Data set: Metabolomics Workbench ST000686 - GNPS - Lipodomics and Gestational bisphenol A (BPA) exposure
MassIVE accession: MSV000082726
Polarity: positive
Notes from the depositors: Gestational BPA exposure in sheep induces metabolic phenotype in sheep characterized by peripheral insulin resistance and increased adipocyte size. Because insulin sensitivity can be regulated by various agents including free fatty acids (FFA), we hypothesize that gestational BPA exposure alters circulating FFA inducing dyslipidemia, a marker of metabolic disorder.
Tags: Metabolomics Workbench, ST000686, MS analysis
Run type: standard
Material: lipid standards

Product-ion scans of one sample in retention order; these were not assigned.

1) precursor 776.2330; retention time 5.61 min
1. 223.063|10
2. 267.000|4
3. 281.051|12
4. 297.084|9
5. 341.020|20
6. 355.071|35
7. 371.103|33
8. 389.108|4
9. 429.090|15
10. 445.119|23
11. 503.106|15
12. 519.140|12
13. 741.195|7
14. 776.234|100

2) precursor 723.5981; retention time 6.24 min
1. 184.073|1
2. 510.525|1
3. 516.515|1
4. 540.534|13
5. 664.528|28
6. 723.601|100

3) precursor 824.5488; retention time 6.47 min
1. 554.219|8
2. 556.508|8
3. 680.502|21
4. 737.448|2
5. 739.575|67
6. 824.549|100

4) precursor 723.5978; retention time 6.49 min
1. 510.525|2
2. 516.515|1
3. 534.530|1
4. 540.535|13
5. 664.527|29
6. 723.601|100

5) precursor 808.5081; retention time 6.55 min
1. 184.073|2
2. 451.220|4
3. 538.244|1
4. 579.535|1
5. 721.478|43
6. 723.600|1
7. 739.573|1
8. 749.504|1
9. 808.510|100

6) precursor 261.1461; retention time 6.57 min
1. 98.976|100
2. 99.981|32
3. 116.991|13
4. 140.000|28
5. 141.004|27
6. 141.038|8
7. 158.997|32
8. 159.033|42
9. 160.036|25
10. 177.042|5
11. 178.050|5
12. 201.062|14
13. 226.186|6

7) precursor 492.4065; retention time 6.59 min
1. 88.111|5
2. 102.128|100
3. 149.020|5
4. 251.045|26
5. 270.244|3
6. 286.987|6
7. 307.110|32
8. 363.174|81
9. 419.237|36
10. 436.235|7
11. 475.298|100
12. 492.406|94

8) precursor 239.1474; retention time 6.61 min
1. 59.051|38
2. 80.948|19
3. 88.114|10
4. 89.058|11
5. 105.035|86
6. 133.084|28
7. 155.089|19
8. 163.076|100
9. 163.097|23
10. 163.120|11
11. 179.073|9
12. 197.090|26
13. 223.122|13
14. 224.133|20

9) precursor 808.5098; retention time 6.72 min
1. 184.073|2
2. 451.221|4
3. 538.248|1
4. 625.521|1
5. 721.478|40
6. 748.894|1
7. 808.510|100

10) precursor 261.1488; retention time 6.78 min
1. 54.987|4
2. 98.976|100
3. 99.980|34
4. 140.001|26
5. 140.965|18
6. 141.004|29
7. 158.972|12
8. 158.994|56
9. 159.031|84
10. 160.033|19
11. 160.047|31
12. 178.047|36
13. 201.062|14

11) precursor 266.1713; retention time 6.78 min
1. 94.040|6
2. 121.029|3
3. 122.032|4
4. 149.022|80
5. 150.027|99
6. 164.955|6
7. 192.074|4
8. 192.957|6
9. 224.107|4
10. 266.174|100

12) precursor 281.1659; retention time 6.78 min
1. 98.974|3
2. 121.028|7
3. 122.031|3
4. 149.023|60
5. 150.027|79
6. 151.028|100
7. 205.084|7
8. 206.094|2
9. 207.092|19
10. 263.177|3

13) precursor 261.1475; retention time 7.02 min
1. 54.988|4
2. 98.975|100
3. 99.979|19
4. 116.985|4
5. 140.001|31
6. 141.004|24
7. 141.039|5
8. 158.995|10
9. 159.033|27
10. 159.999|9
11. 160.036|27
12. 177.043|5
13. 201.021|5
14. 201.063|15

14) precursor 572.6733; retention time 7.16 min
1. 264.269|85
2. 265.280|35
3. 334.239|39
4. 383.318|70
5. 411.353|43
6. 439.376|45
7. 530.484|82
8. 539.494|72
9. 542.460|17
10. 545.498|55
11. 548.505|100

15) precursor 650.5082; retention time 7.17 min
1. 334.243|22
2. 352.252|10
3. 370.263|1
4. 394.263|4
5. 542.463|2
6. 572.472|3
7. 574.522|1
8. 590.482|2
9. 590.984|1
10. 602.480|1
11. 632.493|2
12. 650.504|100

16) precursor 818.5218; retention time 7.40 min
1. 445.204|5
2. 488.247|3
3. 715.462|16
4. 758.504|100
5. 776.515|6
6. 818.526|30

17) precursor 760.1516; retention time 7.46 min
1. 184.073|9
2. 445.202|9
3. 463.211|5
4. 468.774|5
5. 492.346|23
6. 579.534|100
7. 580.543|5
8. 603.905|12
9. 625.421|5
10. 628.271|23
11. 671.316|16
12. 715.457|18
13. 739.034|20
14. 758.508|6

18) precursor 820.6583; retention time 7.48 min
1. 184.073|14
2. 760.510|8
3. 762.602|100
4. 820.653|15

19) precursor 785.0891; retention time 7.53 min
1. 146.982|18
2. 455.255|2
3. 579.537|8
4. 580.540|24
5. 601.518|17
6. 602.523|56
7. 725.512|22
8. 726.516|100
9. 783.063|5
10. 785.087|8

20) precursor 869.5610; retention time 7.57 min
1. 579.538|2
2. 601.520|5
3. 725.512|12
4. 784.586|68
5. 869.564|100

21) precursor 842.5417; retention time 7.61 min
1. 146.981|1
2. 579.535|3
3. 601.518|6
4. 725.512|12
5. 784.585|53
6. 842.545|100

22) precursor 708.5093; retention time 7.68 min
1. 439.205|6
2. 495.264|12
3. 551.334|15
4. 607.391|29
5. 649.555|3
6. 663.454|58
7. 708.511|100

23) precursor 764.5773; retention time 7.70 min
1. 102.128|17
2. 184.073|100
3. 185.076|29
4. 186.077|12
5. 579.536|90
6. 663.457|5

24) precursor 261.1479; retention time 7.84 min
1. 98.976|100
2. 99.981|19
3. 116.985|4
4. 140.002|22
5. 140.977|5
6. 141.004|24
7. 158.995|12
8. 159.032|21
9. 159.051|9
10. 160.001|8
11. 160.037|26
12. 177.039|9
13. 200.063|5
14. 201.065|19

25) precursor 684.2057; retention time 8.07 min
1. 147.066|2
2. 207.032|3
3. 221.084|5
4. 225.041|1
5. 267.000|2
6. 281.051|3
7. 295.104|2
8. 341.019|16
9. 355.070|12
10. 359.030|4
11. 400.986|2
12. 429.090|30
13. 489.057|1
14. 684.205|100

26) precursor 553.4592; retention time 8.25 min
1. 264.279|1
2. 265.273|3
3. 313.184|7
4. 467.995|1
5. 493.087|1
6. 517.522|2
7. 535.527|4
8. 536.494|1
9. 553.460|100

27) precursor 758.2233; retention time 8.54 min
1. 147.065|2
2. 207.032|1
3. 221.084|4
4. 281.051|16
5. 295.104|1
6. 299.062|4
7. 326.966|1
8. 341.018|7
9. 355.071|6
10. 359.029|1
11. 415.037|6
12. 429.090|10
13. 503.108|14
14. 758.224|100

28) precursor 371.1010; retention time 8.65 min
1. 73.048|16
2. 101.060|6
3. 111.044|8
4. 129.055|30
5. 147.066|10
6. 241.180|7
7. 250.968|10
8. 259.190|8
9. 266.999|65
10. 268.978|7
11. 281.052|12
12. 285.010|17
13. 355.071|100
14. 371.103|48

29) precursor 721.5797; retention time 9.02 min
1. 347.293|1
2. 397.276|13
3. 451.220|1
4. 580.538|1
5. 719.261|1
6. 721.579|100

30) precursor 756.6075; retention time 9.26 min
1. 337.243|23
2. 355.253|7
3. 373.263|1
4. 397.294|3
5. 415.303|1
6. 416.312|1
7. 636.536|1
8. 696.589|40
9. 714.600|1
10. 756.610|100

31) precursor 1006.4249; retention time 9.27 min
1. 337.241|2
2. 677.112|4
3. 677.615|96
4. 678.117|49
5. 1006.432|100

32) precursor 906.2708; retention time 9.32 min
1. 207.032|1
2. 221.084|3
3. 281.051|4
4. 295.104|1
5. 299.062|1
6. 341.019|4
7. 355.071|14
8. 359.029|1
9. 400.985|1
10. 415.037|1
11. 429.089|19
12. 503.108|2
13. 889.235|2
14. 906.261|100

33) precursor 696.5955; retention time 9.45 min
1. 311.299|3
2. 579.545|3
3. 581.543|13
4. 696.600|100

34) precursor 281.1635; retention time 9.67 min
1. 100.975|2
2. 121.028|3
3. 122.032|4
4. 123.034|3
5. 149.023|60
6. 150.027|82
7. 151.028|100
8. 206.090|6
9. 207.092|11
10. 281.166|10

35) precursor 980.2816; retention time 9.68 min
1. 147.065|1
2. 221.085|3
3. 281.053|7
4. 295.105|2
5. 299.062|2
6. 341.018|3
7. 355.072|8
8. 369.124|1
9. 400.983|1
10. 415.040|1
11. 429.091|13
12. 503.109|10
13. 963.262|2
14. 980.284|100

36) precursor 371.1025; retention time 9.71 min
1. 73.049|16
2. 111.045|14
3. 129.054|50
4. 147.065|16
5. 241.182|17
6. 259.191|22
7. 265.018|8
8. 267.000|57
9. 268.979|10
10. 281.051|12
11. 285.011|19
12. 355.072|100
13. 355.218|9
14. 371.102|61

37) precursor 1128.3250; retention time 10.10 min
1. 221.084|3
2. 281.052|3
3. 295.104|2
4. 299.062|1
5. 341.019|2
6. 355.071|10
7. 369.122|1
8. 415.038|1
9. 429.090|11
10. 503.109|4
11. 577.128|1
12. 651.147|1
13. 1111.292|3
14. 1128.321|100

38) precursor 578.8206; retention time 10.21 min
1. 300.196|2
2. 301.141|76
3. 561.565|2
4. 578.818|100

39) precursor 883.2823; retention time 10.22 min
1. 577.817|3
2. 578.818|25
3. 579.825|28
4. 580.830|15
5. 581.831|6
6. 583.840|1
7. 609.865|1
8. 610.878|14
9. 611.879|11
10. 612.884|7
11. 613.890|4
12. 763.705|1
13. 825.690|1
14. 883.280|100

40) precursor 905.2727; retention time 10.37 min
1. 596.863|1
2. 598.869|1
3. 599.869|1
4. 601.817|1
5. 611.883|1
6. 612.890|2
7. 613.894|1
8. 615.904|1
9. 616.887|2
10. 617.895|1
11. 618.894|1
12. 863.557|1
13. 902.415|1
14. 905.273|100

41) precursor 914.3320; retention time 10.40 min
1. 608.862|4
2. 609.869|40
3. 610.876|45
4. 611.881|34
5. 612.887|19
6. 613.893|8
7. 614.896|1
8. 914.331|100

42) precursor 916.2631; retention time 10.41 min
1. 610.875|14
2. 611.881|100
3. 612.887|95
4. 613.893|49
5. 614.896|6
6. 913.390|2

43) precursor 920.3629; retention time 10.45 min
1. 611.880|2
2. 612.887|4
3. 613.894|36
4. 614.898|86
5. 615.901|100
6. 616.903|5
7. 631.851|2
8. 632.856|3
9. 917.344|4

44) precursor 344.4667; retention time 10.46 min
1. 57.035|9
2. 133.085|8
3. 153.072|7
4. 165.003|5
5. 215.027|12
6. 233.038|10
7. 251.046|6
8. 252.053|6
9. 262.980|8
10. 285.168|11
11. 327.008|7
12. 327.080|100
13. 327.205|61
14. 328.080|21

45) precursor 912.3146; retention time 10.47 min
1. 606.849|2
2. 607.855|22
3. 608.861|27
4. 609.868|23
5. 610.874|17
6. 611.880|12
7. 612.886|7
8. 613.894|2
9. 614.897|1
10. 906.325|1
11. 909.363|1
12. 912.317|100

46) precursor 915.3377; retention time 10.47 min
1. 609.869|6
2. 610.876|50
3. 611.883|53
4. 612.888|33
5. 613.894|12
6. 614.897|2
7. 915.337|100

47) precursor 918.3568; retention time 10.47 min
1. 611.884|4
2. 612.888|21
3. 613.893|92
4. 614.899|23
5. 918.353|100

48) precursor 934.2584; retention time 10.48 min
1. 613.892|13
2. 614.898|2
3. 628.904|1
4. 629.919|14
5. 630.915|2
6. 634.869|8
7. 920.374|2
8. 923.312|62
9. 934.255|100

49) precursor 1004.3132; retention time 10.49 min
1. 919.282|29
2. 922.302|100
3. 986.768|5
4. 1004.299|79

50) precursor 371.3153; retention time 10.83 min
1. 73.048|19
2. 73.057|6
3. 101.061|7
4. 129.055|17
5. 147.066|8
6. 149.044|6
7. 250.968|17
8. 266.999|96
9. 268.971|5
10. 281.053|22
11. 285.012|16
12. 355.071|100
13. 356.073|9
14. 371.318|15

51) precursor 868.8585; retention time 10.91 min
1. 579.539|36
2. 580.542|95
3. 581.545|100

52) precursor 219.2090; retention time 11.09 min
1. 54.988|4
2. 79.055|4
3. 91.056|4
4. 93.071|4
5. 98.976|100
6. 107.086|10
7. 116.986|5
8. 121.101|6
9. 158.996|10
10. 159.033|35
11. 177.005|4
12. 177.043|7
13. 203.141|6
14. 219.211|18

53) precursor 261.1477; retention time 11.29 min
1. 98.976|100
2. 99.979|37
3. 140.002|41
4. 140.962|11
5. 141.005|35
6. 158.997|10
7. 159.032|18
8. 159.999|12
9. 160.035|27
10. 177.047|11
11. 200.925|12
12. 201.064|22
13. 201.092|10
14. 242.973|24

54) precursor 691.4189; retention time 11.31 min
1. 301.141|35
2. 413.267|100
3. 691.421|27

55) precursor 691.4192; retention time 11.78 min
1. 301.142|34
2. 413.267|100
3. 691.420|28

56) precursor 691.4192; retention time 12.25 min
1. 301.142|35
2. 413.267|100
3. 691.421|31
